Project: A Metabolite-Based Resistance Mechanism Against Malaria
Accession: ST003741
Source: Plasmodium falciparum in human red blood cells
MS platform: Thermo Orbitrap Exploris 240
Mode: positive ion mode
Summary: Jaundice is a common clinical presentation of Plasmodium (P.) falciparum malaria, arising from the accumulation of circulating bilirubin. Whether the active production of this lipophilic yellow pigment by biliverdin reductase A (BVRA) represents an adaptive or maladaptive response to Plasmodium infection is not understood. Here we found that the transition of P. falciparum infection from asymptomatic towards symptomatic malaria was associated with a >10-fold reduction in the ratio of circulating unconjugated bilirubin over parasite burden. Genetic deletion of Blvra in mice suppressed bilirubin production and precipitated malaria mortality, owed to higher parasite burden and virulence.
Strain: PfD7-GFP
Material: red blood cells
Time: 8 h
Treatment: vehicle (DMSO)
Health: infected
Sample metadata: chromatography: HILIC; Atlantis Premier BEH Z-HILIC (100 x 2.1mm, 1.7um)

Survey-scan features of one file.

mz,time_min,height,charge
360.1983,5.16,1.5e5,-
234.0266,5.16,1.2e5,-
307.0434,5.16,1.1e5,-
447.2017,5.16,8.6e4,-
132.0925,5.16,8.0e4,-
341.0975,5.16,8.0e4,-
132.1106,5.16,6.7e4,-
195.1223,5.17,2.3e5,-
132.1223,5.17,7.8e4,-
83.0602,5.19,2.0e5,-
90.0547,5.19,1.6e5,-
294.1556,5.19,6.7e4,-
133.0991,5.20,1.8e5,-
263.1678,5.22,4.5e5,-
60.0442,5.22,3.9e5,-
209.0915,5.22,6.8e4,-
76.0391,5.24,2.8e5,-
123.0550,5.24,1.8e5,-
494.8107,5.24,7.0e4,-
700.1365,5.25,1.1e5,1
122.0707,5.25,6.4e4,-
202.1435,5.27,6.6e4,-
60.0442,5.28,3.3e5,-
195.1224,5.28,3.2e5,-
114.0659,5.30,2.3e5,-
111.0914,5.30,2.2e5,-
184.9852,5.31,3.7e5,-
204.1176,5.31,1.5e5,-
374.3007,5.31,7.5e4,-
83.0602,5.33,2.2e5,-
186.9807,5.33,1.6e5,-
159.1489,5.33,1.2e5,-
293.1354,5.36,1.2e5,-
139.1223,5.36,8.4e4,-
184.9852,5.37,3.3e5,-
494.8108,5.37,1.6e5,-
142.0860,5.39,6.1e4,-
144.0969,5.40,1.5e5,-
171.1489,5.42,2.6e5,-
217.1543,5.42,7.0e4,-
260.1059,5.42,6.6e4,-
237.0867,5.42,6.0e4,-
195.1224,5.43,2.9e5,-
182.0574,5.43,2.5e5,-
330.0879,5.43,8.7e4,-
184.9852,5.45,3.2e5,-
139.1223,5.45,8.0e4,-
79.0210,5.47,4.6e5,-
133.0986,5.47,1.0e5,-
188.1390,5.48,2.5e5,-
176.1277,5.48,2.0e5,-
69.0697,5.48,1.5e5,-
144.0977,5.50,2.5e5,-
260.1236,5.51,6.6e4,-
182.0574,5.53,4.1e5,-
114.0660,5.53,2.8e5,-
145.0986,5.53,1.4e5,-
236.0221,5.53,5.9e4,-
265.1203,5.54,7.5e4,-
132.1050,5.56,3.4e5,-
319.1156,5.57,1.4e5,1
175.0863,5.57,1.2e5,-
76.0391,5.59,2.4e5,-
138.1155,5.59,2.0e5,-
69.0697,5.59,1.7e5,-
181.9879,5.59,1.7e5,-
266.1082,5.59,1.2e5,-
116.0816,5.59,8.6e4,-
133.0987,5.60,1.6e5,-
144.0475,5.60,8.5e4,-
447.2017,5.60,8.3e4,-
279.1334,5.62,1.2e5,-
144.0977,5.63,5.1e5,-
132.0991,5.63,2.9e5,-
145.0987,5.63,2.1e5,-
265.1030,5.63,7.0e4,-
132.1079,5.63,6.6e4,-
92.1100,5.65,5.6e5,-
447.2553,5.65,3.8e5,1
408.2057,5.66,4.0e5,-
274.1216,5.66,8.3e4,-
184.0556,5.66,7.4e4,-
183.0608,5.66,6.6e4,-
309.1182,5.68,1.3e5,-
122.0710,5.70,2.7e5,-
759.2695,5.70,1.3e5,1
144.0982,5.71,4.3e5,-
166.0835,5.71,1.6e5,1
409.2092,5.71,7.2e4,-
266.1185,5.71,6.3e4,-
79.0210,5.73,4.1e5,-
188.1390,5.73,4.1e5,-
111.0914,5.73,2.7e5,-
329.2066,5.74,7.1e4,-
276.1008,5.76,4.6e5,1
171.1489,5.76,2.7e5,-
164.1278,5.76,1.3e5,-
186.1121,5.77,3.0e5,-
360.1984,5.79,5.2e5,1
194.1172,5.79,2.2e5,-
